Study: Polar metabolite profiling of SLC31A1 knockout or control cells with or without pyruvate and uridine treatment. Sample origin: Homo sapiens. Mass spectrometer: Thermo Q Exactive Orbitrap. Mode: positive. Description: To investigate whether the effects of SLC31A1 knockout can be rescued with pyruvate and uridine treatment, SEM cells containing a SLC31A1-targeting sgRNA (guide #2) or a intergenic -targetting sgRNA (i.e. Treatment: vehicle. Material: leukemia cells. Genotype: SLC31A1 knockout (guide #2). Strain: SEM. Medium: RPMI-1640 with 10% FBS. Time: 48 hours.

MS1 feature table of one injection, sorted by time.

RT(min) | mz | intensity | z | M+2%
2.35 | 386.019 | 9.9e4 | - | -
2.35 | 194.085 | 7.1e4 | - | -
2.35 | 172.116 | 7.0e4 | - | -
2.37 | 212.149 | 3.1e5 | - | -
2.37 | 398.045 | 2.2e5 | - | -
2.37 | 181.097 | 1.2e5 | - | -
2.37 | 177.112 | 9.5e4 | - | -
2.37 | 193.134 | 5.9e4 | - | -
2.40 | 241.082 | 2.6e5 | - | -
2.40 | 136.021 | 1.1e5 | - | -
2.40 | 449.111 | 1.1e5 | - | -
2.40 | 160.133 | 7.1e4 | - | -
2.42 | 208.016 | 2.4e5 | - | -
2.42 | 270.108 | 1.0e5 | - | -
2.42 | 143.118 | 7.5e4 | - | -
2.42 | 210.013 | 7.4e4 | - | -
2.45 | 214.107 | 2.4e5 | - | -
2.45 | 199.096 | 2.3e5 | - | -
2.45 | 170.100 | 2.0e5 | - | -
2.45 | 294.054 | 1.8e5 | - | -
2.45 | 181.026 | 9.7e4 | - | -
2.47 | 169.133 | 2.0e5 | - | -
2.47 | 221.056 | 1.1e5 | - | -
2.47 | 373.061 | 9.9e4 | - | -
2.47 | 413.125 | 8.1e4 | - | -
2.47 | 186.112 | 6.3e4 | - | -
2.47 | 155.107 | 5.3e4 | - | -
2.50 | 136.063 | 3.9e5 | - | -
2.50 | 355.112 | 3.6e5 | 1 | -
2.50 | 120.068 | 3.3e5 | - | -
2.50 | 208.108 | 2.2e5 | - | -
2.50 | 172.097 | 1.1e5 | - | -
2.50 | 377.094 | 1.1e5 | - | -
2.50 | 124.076 | 8.8e4 | - | -
2.50 | 341.169 | 7.1e4 | - | -
2.50 | 222.076 | 6.0e4 | - | -
2.52 | 216.123 | 3.3e5 | - | -
2.52 | 168.078 | 2.2e5 | - | -
2.52 | 376.058 | 2.1e5 | - | -
2.52 | 283.029 | 2.0e5 | - | -
2.52 | 341.140 | 1.4e5 | - | -
2.52 | 249.087 | 1.1e5 | - | -
2.52 | 133.086 | 1.0e5 | - | -
2.52 | 310.102 | 9.0e4 | - | -
2.52 | 156.138 | 8.5e4 | - | -
2.52 | 761.985 | 7.4e4 | - | -
2.52 | 450.095 | 6.9e4 | - | -
2.52 | 522.081 | 6.8e4 | - | -
2.52 | 681.476 | 5.5e4 | - | -
2.55 | 388.056 | 2.7e5 | - | -
2.55 | 89.059 | 1.1e5 | - | -
2.55 | 209.092 | 9.2e4 | - | -
2.55 | 371.107 | 9.2e4 | - | -
2.55 | 425.074 | 8.7e4 | - | -
2.55 | 217.107 | 8.3e4 | - | -
2.55 | 227.175 | 6.3e4 | - | -
2.55 | 220.108 | 6.2e4 | - | -
2.55 | 349.149 | 5.3e4 | - | -
2.57 | 168.123 | 4.2e5 | - | -
2.57 | 148.087 | 1.5e5 | - | -
2.57 | 125.066 | 1.1e5 | - | -
2.57 | 183.113 | 9.1e4 | - | -
2.57 | 586.122 | 8.1e4 | - | -
2.60 | 130.086 | 2.3e5 | - | -
2.62 | 421.134 | 1.9e5 | - | -
2.62 | 211.045 | 9.5e4 | - | -
2.62 | 506.085 | 7.4e4 | - | -
2.62 | 132.102 | 5.7e4 | - | -
2.62 | 219.057 | 5.6e4 | - | -
2.65 | 295.091 | 1.4e5 | - | -
2.65 | 478.090 | 1.0e5 | - | -
2.65 | 234.077 | 1.0e5 | - | -
2.65 | 260.185 | 9.5e4 | - | -
2.65 | 167.139 | 8.2e4 | - | -
2.65 | 236.103 | 6.2e4 | - | -
2.67 | 298.096 | 2.0e5 | - | -
2.67 | 418.023 | 2.0e5 | - | -
2.67 | 299.086 | 1.9e5 | - | -
2.67 | 212.055 | 1.9e5 | - | -
2.67 | 151.050 | 1.4e5 | - | -
2.67 | 283.092 | 1.4e5 | - | -
2.67 | 198.112 | 1.0e5 | - | -
2.67 | 166.086 | 9.4e4 | - | -
2.67 | 419.015 | 9.0e4 | - | -
2.67 | 152.100 | 8.5e4 | - | -
2.67 | 265.070 | 6.4e4 | - | -
2.67 | 182.165 | 5.5e4 | - | -
2.67 | 301.066 | 5.1e4 | - | -
2.70 | 332.330 | 1.5e5 | - | -
2.70 | 188.055 | 1.4e5 | - | -
2.70 | 475.073 | 1.4e5 | - | -
2.70 | 341.042 | 1.2e5 | - | -
2.70 | 355.063 | 1.1e5 | - | -
2.70 | 314.180 | 9.3e4 | - | -
2.70 | 237.196 | 7.4e4 | - | -
2.70 | 290.268 | 5.9e4 | - | -
2.72 | 111.055 | 4.1e5 | - | -
2.72 | 152.082 | 1.3e5 | - | -
2.72 | 164.067 | 8.9e4 | - | -
2.72 | 127.055 | 8.3e4 | - | -
2.72 | 276.114 | 8.0e4 | - | -
2.72 | 146.081 | 6.9e4 | - | -
2.72 | 460.080 | 6.6e4 | - | -
2.72 | 363.025 | 6.3e4 | - | -
2.72 | 88.112 | 5.6e4 | - | -
2.75 | 128.051 | 3.7e5 | - | -
2.75 | 197.092 | 3.1e5 | - | -
2.75 | 278.113 | 2.6e5 | - | -
2.75 | 167.075 | 1.7e5 | - | -
2.75 | 118.050 | 1.4e5 | - | -
2.75 | 86.060 | 8.7e4 | - | -
2.75 | 197.044 | 6.3e4 | - | -
2.75 | 122.060 | 5.2e4 | - | -
2.75 | 100.076 | 4.8e4 | - | -
2.77 | 250.118 | 3.8e5 | - | -
2.77 | 214.090 | 3.0e5 | - | -
2.77 | 266.113 | 2.4e5 | - | -
2.77 | 208.154 | 2.2e5 | - | -
2.77 | 182.092 | 1.6e5 | - | -
2.77 | 148.063 | 1.6e5 | - | -
2.77 | 74.060 | 1.5e5 | - | -
2.77 | 135.055 | 1.1e5 | - | -
2.77 | 228.086 | 1.0e5 | - | -
2.77 | 224.103 | 8.4e4 | - | -
2.77 | 194.085 | 8.3e4 | - | -
2.77 | 311.185 | 7.5e4 | - | -
2.77 | 193.159 | 7.5e4 | - | -
2.77 | 111.092 | 6.8e4 | - | -
2.77 | 385.068 | 6.5e4 | - | -
2.80 | 304.299 | 4.0e5 | - | -
2.80 | 196.060 | 3.9e5 | - | -
2.80 | 554.104 | 3.4e5 | 1 | -
2.80 | 134.081 | 2.9e5 | - | -
2.80 | 351.165 | 1.2e5 | - | -
2.80 | 229.070 | 1.0e5 | - | -
2.80 | 238.118 | 8.5e4 | - | -
2.80 | 128.143 | 7.8e4 | - | -
2.80 | 477.106 | 7.7e4 | - | -
2.80 | 248.077 | 6.9e4 | - | -
2.80 | 295.139 | 6.4e4 | - | -
2.80 | 180.065 | 5.6e4 | - | -
2.80 | 339.128 | 5.3e4 | - | -
2.80 | 391.073 | 5.3e4 | - | -
2.82 | 136.063 | 2.1e5 | - | -
2.82 | 524.096 | 1.7e5 | - | -
2.82 | 547.059 | 9.0e4 | - | -
2.82 | 240.080 | 7.2e4 | - | -
2.82 | 309.107 | 6.2e4 | - | -
2.82 | 365.092 | 5.6e4 | - | -
2.82 | 323.032 | 5.4e4 | - | -
2.85 | 271.092 | 4.0e5 | - | -
2.85 | 268.129 | 3.7e5 | - | -
2.85 | 273.060 | 1.9e5 | - | -
2.85 | 278.074 | 1.7e5 | - | -
2.85 | 228.098 | 1.4e5 | - | -
2.85 | 216.050 | 1.3e5 | - | -
2.85 | 281.112 | 1.2e5 | - | -
2.85 | 157.170 | 1.0e5 | - | -
2.85 | 500.195 | 8.5e4 | - | -
2.85 | 268.960 | 8.0e4 | - | -
2.85 | 90.055 | 8.0e4 | - | -
2.85 | 291.090 | 7.2e4 | - | -
2.87 | 340.112 | 3.8e5 | 1 | -
2.87 | 146.980 | 2.9e5 | - | -
2.87 | 280.128 | 1.4e5 | - | -
2.87 | 202.180 | 1.0e5 | - | -
2.87 | 171.065 | 8.9e4 | - | -
2.87 | 243.097 | 8.2e4 | - | -
2.87 | 221.092 | 7.9e4 | - | -
2.87 | 229.154 | 7.8e4 | - | -
2.87 | 492.117 | 5.7e4 | - | -
2.87 | 116.070 | 4.5e4 | - | -
2.90 | 498.879 | 2.0e5 | - | -
2.90 | 141.055 | 1.8e5 | - | -
2.90 | 164.082 | 1.1e5 | - | -
2.90 | 382.069 | 1.1e5 | - | -
2.90 | 188.128 | 1.1e5 | - | -
2.90 | 142.123 | 8.9e4 | - | -
2.90 | 84.064 | 6.6e4 | - | -
2.90 | 79.029 | 5.5e4 | - | -
2.92 | 198.076 | 1.4e5 | - | -
2.92 | 170.092 | 1.1e5 | - | -
2.92 | 194.092 | 9.7e4 | - | -
2.92 | 193.143 | 6.6e4 | - | -
2.92 | 96.044 | 6.4e4 | - | -
2.92 | 263.102 | 5.4e4 | - | -
2.95 | 185.044 | 2.0e5 | - | -
2.95 | 136.062 | 1.7e5 | - | -
2.95 | 298.139 | 1.0e5 | - | -
2.95 | 166.109 | 7.7e4 | - | -
2.95 | 241.154 | 5.5e4 | - | -
2.97 | 170.117 | 2.2e5 | - | -
2.97 | 188.092 | 2.1e5 | - | -
2.97 | 218.102 | 2.1e5 | - | -
2.97 | 192.086 | 1.9e5 | - | -
2.97 | 253.082 | 1.9e5 | - | -
2.97 | 199.108 | 1.4e5 | - | -
2.97 | 128.071 | 1.0e5 | - | -
2.97 | 255.108 | 9.6e4 | - | -
2.97 | 227.066 | 9.2e4 | - | -
2.97 | 268.093 | 8.8e4 | - | -
2.97 | 225.087 | 8.2e4 | - | -
2.97 | 257.113 | 8.1e4 | - | -
2.97 | 237.087 | 7.4e4 | - | -
2.97 | 134.047 | 7.1e4 | - | -
2.97 | 432.278 | 7.0e4 | - | -
2.97 | 112.039 | 7.0e4 | - | -
2.97 | 253.128 | 6.8e4 | - | -
2.97 | 272.096 | 5.6e4 | - | -
3.00 | 156.065 | 3.8e5 | - | -
3.00 | 239.102 | 3.4e5 | - | -
3.00 | 910.844 | 2.5e5 | - | -
3.00 | 120.065 | 2.4e5 | - | -
3.00 | 269.113 | 2.2e5 | - | -
3.00 | 184.084 | 2.1e5 | - | -
3.00 | 172.060 | 2.0e5 | - | -
3.00 | 190.107 | 1.8e5 | - | -
3.00 | 303.070 | 1.6e5 | - | -
3.00 | 267.097 | 1.6e5 | - | -
3.00 | 212.103 | 1.4e5 | - | -
3.00 | 912.842 | 1.1e5 | - | -
3.00 | 484.900 | 1.1e5 | - | -
3.00 | 900.853 | 9.4e4 | - | -
3.00 | 289.102 | 9.3e4 | - | -
3.00 | 199.071 | 8.3e4 | - | -
3.00 | 250.093 | 7.0e4 | - | -
3.00 | 230.102 | 6.9e4 | - | -
3.00 | 444.378 | 6.6e4 | - | -
3.00 | 599.055 | 6.5e4 | - | -
3.00 | 217.064 | 6.5e4 | - | -
3.00 | 166.083 | 5.5e4 | - | -
3.00 | 217.118 | 5.4e4 | - | -
3.02 | 136.087 | 3.4e5 | - | -
3.02 | 170.045 | 3.0e5 | - | -
3.02 | 211.071 | 2.5e5 | - | -
3.02 | 626.009 | 2.2e5 | 1 | -
3.02 | 166.088 | 1.8e5 | - | -
3.02 | 243.112 | 1.2e5 | - | -
3.02 | 305.302 | 8.9e4 | - | -
3.02 | 240.086 | 6.0e4 | - | -
3.05 | 445.107 | 1.9e5 | - | -
3.05 | 166.154 | 1.6e5 | - | -
3.05 | 298.110 | 1.1e5 | - | -
3.05 | 245.113 | 8.0e4 | - | -
3.05 | 97.076 | 7.1e4 | - | -
3.05 | 433.329 | 6.2e4 | - | -
3.05 | 153.091 | 5.6e4 | - | -
3.05 | 267.145 | 5.4e4 | - | -
3.05 | 91.054 | 5.3e4 | - | -
3.07 | 482.904 | 4.2e5 | 1 | -
3.07 | 162.076 | 3.8e5 | - | -
3.07 | 905.889 | 3.2e5 | 1 | 33
3.07 | 894.845 | 1.9e5 | 1 | -
3.07 | 131.060 | 1.9e5 | - | -
3.07 | 327.117 | 1.8e5 | - | -
3.07 | 140.071 | 1.8e5 | - | -
3.07 | 294.108 | 1.3e5 | - | -
3.07 | 224.055 | 7.8e4 | - | -
3.07 | 123.040 | 5.3e4 | - | -
3.10 | 166.103 | 2.5e5 | - | -
3.10 | 255.097 | 1.6e5 | - | -
3.10 | 184.108 | 1.6e5 | - | -
3.10 | 187.071 | 9.5e4 | - | -
3.10 | 532.015 | 7.8e4 | - | -
3.10 | 187.079 | 7.7e4 | - | -
3.10 | 154.050 | 7.4e4 | - | -
3.10 | 274.274 | 7.0e4 | - | -
3.10 | 234.097 | 5.8e4 | - | -
3.10 | 174.149 | 4.8e4 | - | -
3.12 | 271.045 | 2.9e5 | - | -
3.12 | 279.058 | 2.0e5 | - | -
3.12 | 548.010 | 1.5e5 | - | -
3.12 | 158.081 | 1.4e5 | - | -
3.12 | 166.042 | 1.3e5 | - | -
3.12 | 196.108 | 1.2e5 | - | -
3.12 | 205.082 | 1.2e5 | - | -
3.12 | 288.118 | 1.1e5 | - | -
3.12 | 911.847 | 1.1e5 | - | -
3.12 | 217.107 | 8.1e4 | - | -
3.12 | 259.128 | 7.3e4 | - | -
3.12 | 283.174 | 7.3e4 | - | -
3.12 | 278.144 | 5.9e4 | - | -
3.12 | 783.564 | 5.5e4 | - | -
3.15 | 879.873 | 4.2e5 | 1 | -
3.15 | 311.073 | 3.2e5 | - | -
3.15 | 159.076 | 3.2e5 | - | -
3.15 | 296.123 | 2.4e5 | - | -
3.15 | 138.055 | 1.6e5 | - | -
3.15 | 185.027 | 1.4e5 | - | -
3.15 | 288.070 | 1.3e5 | - | -
3.15 | 343.129 | 9.5e4 | - | -
3.15 | 369.091 | 9.2e4 | - | -
3.15 | 147.076 | 7.9e4 | - | -
3.15 | 126.074 | 7.8e4 | - | -
3.15 | 347.144 | 7.6e4 | - | -
3.15 | 213.160 | 7.1e4 | - | -
3.15 | 185.109 | 6.6e4 | - | -
3.15 | 422.976 | 6.6e4 | - | -
3.15 | 97.101 | 6.4e4 | - | -
3.15 | 221.056 | 5.6e4 | - | -
3.17 | 373.122 | 3.8e5 | - | -
3.17 | 169.061 | 3.1e5 | - | -
3.17 | 126.055 | 2.9e5 | - | -
3.17 | 523.955 | 2.0e5 | - | -
3.17 | 185.158 | 2.0e5 | - | -
3.17 | 153.066 | 1.8e5 | - | -
3.17 | 217.070 | 1.6e5 | - | -
3.17 | 124.039 | 1.4e5 | - | -
3.17 | 287.123 | 1.4e5 | - | -
3.17 | 84.044 | 1.2e5 | - | -
3.17 | 226.118 | 1.0e5 | - | -
3.17 | 327.034 | 8.5e4 | - | -
3.17 | 284.123 | 8.2e4 | - | -
3.17 | 80.049 | 6.7e4 | - | -
3.17 | 487.004 | 6.1e4 | - | -
3.17 | 122.060 | 5.9e4 | - | -
3.17 | 313.142 | 5.8e4 | - | -
3.17 | 128.143 | 5.7e4 | - | -
3.17 | 254.113 | 5.5e4 | - | -
3.17 | 210.087 | 4.8e4 | - | -
3.17 | 150.102 | 4.6e4 | - | -
3.17 | 90.055 | 4.4e4 | - | -
3.19 | 302.050 | 3.7e5 | - | -
3.19 | 329.097 | 2.3e5 | - | -
3.19 | 144.065 | 1.4e5 | - | -
3.19 | 306.081 | 1.4e5 | - | -
3.19 | 185.078 | 1.2e5 | - | -
3.19 | 202.090 | 1.0e5 | - | -
3.19 | 311.086 | 8.9e4 | - | -
3.19 | 200.092 | 8.8e4 | - | -
3.19 | 107.060 | 7.9e4 | - | -
3.19 | 160.097 | 7.6e4 | - | -
3.19 | 377.162 | 6.7e4 | - | -
3.19 | 121.039 | 6.3e4 | - | -
3.19 | 268.081 | 5.8e4 | - | -
3.19 | 194.085 | 5.6e4 | - | -
3.22 | 846.896 | 2.9e5 | 1 | 30
3.22 | 202.071 | 2.8e5 | - | -
3.22 | 193.078 | 1.7e5 | - | -
3.22 | 154.073 | 1.0e5 | - | -
3.22 | 285.107 | 1.0e5 | - | -
3.22 | 122.079 | 9.0e4 | - | -
3.22 | 187.060 | 8.1e4 | - | -
3.22 | 112.039 | 8.0e4 | - | -
3.22 | 685.014 | 7.9e4 | - | -
3.22 | 263.069 | 7.1e4 | - | -
3.22 | 108.068 | 7.1e4 | - | -
3.22 | 150.068 | 6.9e4 | - | -
3.22 | 206.066 | 5.8e4 | - | -
3.24 | 120.068 | 3.8e5 | - | -
3.24 | 119.060 | 1.6e5 | - | -
3.24 | 234.133 | 1.4e5 | - | -
3.24 | 142.050 | 9.4e4 | - | -
3.24 | 174.102 | 8.2e4 | - | -
3.24 | 385.048 | 8.1e4 | - | -
3.24 | 374.126 | 7.9e4 | - | -
3.24 | 192.081 | 7.7e4 | - | -
3.24 | 453.931 | 7.6e4 | - | -
3.24 | 315.088 | 7.1e4 | - | -
3.24 | 381.019 | 6.4e4 | - | -
3.24 | 209.102 | 6.2e4 | - | -
3.24 | 763.591 | 6.1e4 | - | -
3.24 | 252.109 | 4.9e4 | - | -
3.27 | 165.066 | 2.8e5 | - | -
3.27 | 323.103 | 2.6e5 | - | -
3.27 | 139.050 | 1.3e5 | - | -
3.27 | 284.039 | 6.5e4 | - | -
3.27 | 270.116 | 6.4e4 | - | -
3.27 | 232.118 | 6.3e4 | - | -
3.27 | 308.096 | 4.9e4 | - | -
3.29 | 185.081 | 2.0e5 | - | -
3.29 | 185.110 | 1.2e5 | - | -
3.29 | 242.066 | 7.8e4 | - | -
3.29 | 134.060 | 7.1e4 | - | -
3.29 | 142.086 | 5.6e4 | - | -
3.32 | 269.046 | 1.1e5 | - | -
3.32 | 150.055 | 9.3e4 | - | -
3.32 | 785.581 | 6.5e4 | - | -
3.32 | 210.092 | 6.4e4 | - | -
3.32 | 380.166 | 6.3e4 | - | -
3.32 | 362.107 | 6.1e4 | - | -
3.32 | 404.074 | 5.9e4 | - | -
3.32 | 428.949 | 5.7e4 | - | -
3.32 | 211.169 | 5.7e4 | - | -
3.32 | 199.071 | 4.8e4 | - | -
3.34 | 479.944 | 2.7e5 | - | -
3.34 | 152.070 | 2.6e5 | - | -
3.34 | 131.034 | 2.1e5 | - | -
3.34 | 245.065 | 2.0e5 | - | -
3.34 | 87.623 | 4.6e4 | - | -
3.37 | 341.096 | 3.1e5 | 1 | -
3.37 | 177.066 | 2.1e5 | - | -
3.37 | 211.088 | 2.0e5 | - | -
3.37 | 185.104 | 1.2e5 | - | -
3.37 | 445.728 | 4.2e4 | - | -
3.39 | 185.101 | 3.7e5 | - | -
3.39 | 95.060 | 1.5e5 | - | -
3.39 | 171.084 | 1.2e5 | - | -
3.39 | 235.007 | 1.1e5 | - | -
3.39 | 185.107 | 7.1e4 | - | -
